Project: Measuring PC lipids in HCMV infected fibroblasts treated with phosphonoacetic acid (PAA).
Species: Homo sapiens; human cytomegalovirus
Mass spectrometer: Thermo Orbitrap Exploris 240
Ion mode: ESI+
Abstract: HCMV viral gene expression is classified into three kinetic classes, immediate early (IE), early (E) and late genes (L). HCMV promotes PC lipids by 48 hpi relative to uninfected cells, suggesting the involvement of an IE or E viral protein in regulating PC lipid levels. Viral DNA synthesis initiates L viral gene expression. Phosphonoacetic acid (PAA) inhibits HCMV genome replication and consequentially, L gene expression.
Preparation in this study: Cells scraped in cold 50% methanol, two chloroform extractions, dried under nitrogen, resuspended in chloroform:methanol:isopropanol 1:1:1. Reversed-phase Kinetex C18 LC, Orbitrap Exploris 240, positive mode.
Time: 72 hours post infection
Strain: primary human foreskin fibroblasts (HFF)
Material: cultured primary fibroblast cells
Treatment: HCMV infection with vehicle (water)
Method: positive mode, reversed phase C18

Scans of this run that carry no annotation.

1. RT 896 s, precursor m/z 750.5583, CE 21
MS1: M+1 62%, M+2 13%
# big peaks [> 30 %]
88.1120	750.5582

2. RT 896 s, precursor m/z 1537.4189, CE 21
# big peaks [> 30 %]
221.0842	299.0616	355.0701	1537.4210
# mid-size peaks [10–30 %]
225.0428	281.0508	295.1040	341.0178	356.0700	359.0288	429.0897
# small peaks [≤ 10 %]
285.0095	342.0197	357.0693	371.1030	416.8406	430.0882	727.2557

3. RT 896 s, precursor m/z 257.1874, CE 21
# big peaks [> 30 %]
257.1874
# small peaks [≤ 10 %]
88.0759	98.0021	194.0087	195.0126

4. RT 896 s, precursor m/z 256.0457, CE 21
# big peaks [> 30 %]
194.0093	256.0461
# mid-size peaks [10–30 %]
125.1072
# small peaks [≤ 10 %]
88.0758	157.0797

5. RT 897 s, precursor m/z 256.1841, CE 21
# big peaks [> 30 %]
256.1841
# small peaks [≤ 10 %]
88.0757	125.1071	174.1060	194.0093

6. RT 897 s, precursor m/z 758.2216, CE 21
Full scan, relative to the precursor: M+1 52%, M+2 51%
# big peaks [> 30 %]
758.2219
# mid-size peaks [10–30 %]
281.0506	299.0615	355.0700	359.0279	415.0357	429.0893
# small peaks [≤ 10 %]
135.1279	213.1355	221.0842	225.0427	239.0950	334.6853	341.0181	503.1060	690.2560

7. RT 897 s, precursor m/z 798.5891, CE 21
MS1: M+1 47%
# big peaks [> 30 %]
89.1262	157.1836	261.8215	556.6840	770.7129

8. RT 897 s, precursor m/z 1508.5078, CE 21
# big peaks [> 30 %]
160.6951	203.9155	265.1849	500.3681	506.3114	718.2416

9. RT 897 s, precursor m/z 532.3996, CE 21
# big peaks [> 30 %]
142.1226
# mid-size peaks [10–30 %]
68.0616	75.9353	280.0607

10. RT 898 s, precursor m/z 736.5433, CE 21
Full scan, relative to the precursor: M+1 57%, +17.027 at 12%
# big peaks [> 30 %]
736.5422
# mid-size peaks [10–30 %]
607.3905	663.4525
# small peaks [≤ 10 %]
89.1249	119.8325	183.9682	387.4491	495.2666	551.3282	607.5472

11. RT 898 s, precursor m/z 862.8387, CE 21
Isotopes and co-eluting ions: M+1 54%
# big peaks [> 30 %]
200.2007	369.3515
# mid-size peaks [10–30 %]
261.8485	862.8510
# small peaks [≤ 10 %]
159.0734	361.8600	424.0463	553.8865	675.8600	811.2919

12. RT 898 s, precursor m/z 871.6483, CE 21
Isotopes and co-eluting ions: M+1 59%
# big peaks [> 30 %]
209.2009
# mid-size peaks [10–30 %]
120.2792	124.8563	131.2293	148.7171	631.1035

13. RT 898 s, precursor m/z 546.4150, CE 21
# big peaks [> 30 %]
96.9955	156.1383	304.1710	310.3854	452.3747	516.1530

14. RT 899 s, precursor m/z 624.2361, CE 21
# big peaks [> 30 %]
88.1121
# mid-size peaks [10–30 %]
239.0952	537.5365	565.5668	624.2314
# small peaks [≤ 10 %]
67.0558	74.0000	293.7784	313.0665	352.8952	358.3237	401.7918	542.3103

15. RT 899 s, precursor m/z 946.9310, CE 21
# big peaks [> 30 %]
102.1278	344.2507	488.9678	601.5875	731.3583	786.1520

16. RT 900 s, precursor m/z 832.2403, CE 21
# big peaks [> 30 %]
355.0706	832.2384
# mid-size peaks [10–30 %]
221.0852	239.0963	281.0508	299.0621
# small peaks [≤ 10 %]
149.0446	155.9711	163.8769	207.1973	355.0944	359.0288	365.0303	368.9765	415.0348	474.4333

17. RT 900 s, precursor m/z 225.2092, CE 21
# big peaks [> 30 %]
100.1120	102.1276
# mid-size peaks [10–30 %]
88.1122
# small peaks [≤ 10 %]
183.1127

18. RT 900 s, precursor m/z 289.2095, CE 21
# big peaks [> 30 %]
88.1121
# mid-size peaks [10–30 %]
62.9228	106.8777	121.9911	189.9407

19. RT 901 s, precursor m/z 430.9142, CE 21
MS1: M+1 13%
# big peaks [> 30 %]
158.9641
# mid-size peaks [10–30 %]
60.0809	430.9162
# small peaks [≤ 10 %]
64.9774

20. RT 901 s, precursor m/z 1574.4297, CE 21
# big peaks [> 30 %]
221.0842	1574.4264
# mid-size peaks [10–30 %]
225.0434	281.0512	299.0620	355.0690	429.0883
# small peaks [≤ 10 %]
282.0525	285.0093	295.1022	300.0644	356.0712	357.0697	359.0284	371.1017	551.2234	786.4506	1496.8782

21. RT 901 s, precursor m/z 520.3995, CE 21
# big peaks [> 30 %]
90.0222	102.1274	103.9178	176.0301	232.8322	251.8744	307.1206	357.8847	396.9236	397.0280	409.1224	446.9337

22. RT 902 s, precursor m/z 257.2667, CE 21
# big peaks [> 30 %]
257.2668
# small peaks [≤ 10 %]
88.0758	103.8976	194.0102	195.0131	196.0054	198.2394

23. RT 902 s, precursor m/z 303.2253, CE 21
# big peaks [> 30 %]
102.1277
# mid-size peaks [10–30 %]
88.1121
# small peaks [≤ 10 %]
177.8457	181.0671

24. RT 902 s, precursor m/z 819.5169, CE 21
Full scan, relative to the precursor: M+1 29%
# big peaks [> 30 %]
145.9655	156.1748	202.0455	329.7951	558.3455	672.8961

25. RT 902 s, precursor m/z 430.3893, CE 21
# big peaks [> 30 %]
158.9642
# mid-size peaks [10–30 %]
60.0809	64.9775
# small peaks [≤ 10 %]
167.9930	208.9518	309.9268	430.3885

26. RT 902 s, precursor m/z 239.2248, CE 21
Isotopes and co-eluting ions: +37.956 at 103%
# big peaks [> 30 %]
102.1277
# small peaks [≤ 10 %]
53.9761	73.9640	103.9074	160.1359	190.9909	221.1172

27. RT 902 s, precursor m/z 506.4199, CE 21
# big peaks [> 30 %]
68.0767	88.1122	102.1275	116.1071	260.9209	399.1602	481.8147

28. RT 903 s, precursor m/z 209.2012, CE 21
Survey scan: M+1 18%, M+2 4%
# big peaks [> 30 %]
209.2011
# small peaks [≤ 10 %]
149.0233	167.0338

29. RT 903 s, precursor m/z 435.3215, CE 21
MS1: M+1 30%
# big peaks [> 30 %]
435.3239
# mid-size peaks [10–30 %]
59.9359	136.1204	198.9641	249.8687	274.1870	419.1652	423.4094

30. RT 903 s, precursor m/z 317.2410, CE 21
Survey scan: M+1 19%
# big peaks [> 30 %]
102.1277
# mid-size peaks [10–30 %]
291.0587
# small peaks [≤ 10 %]
97.1334
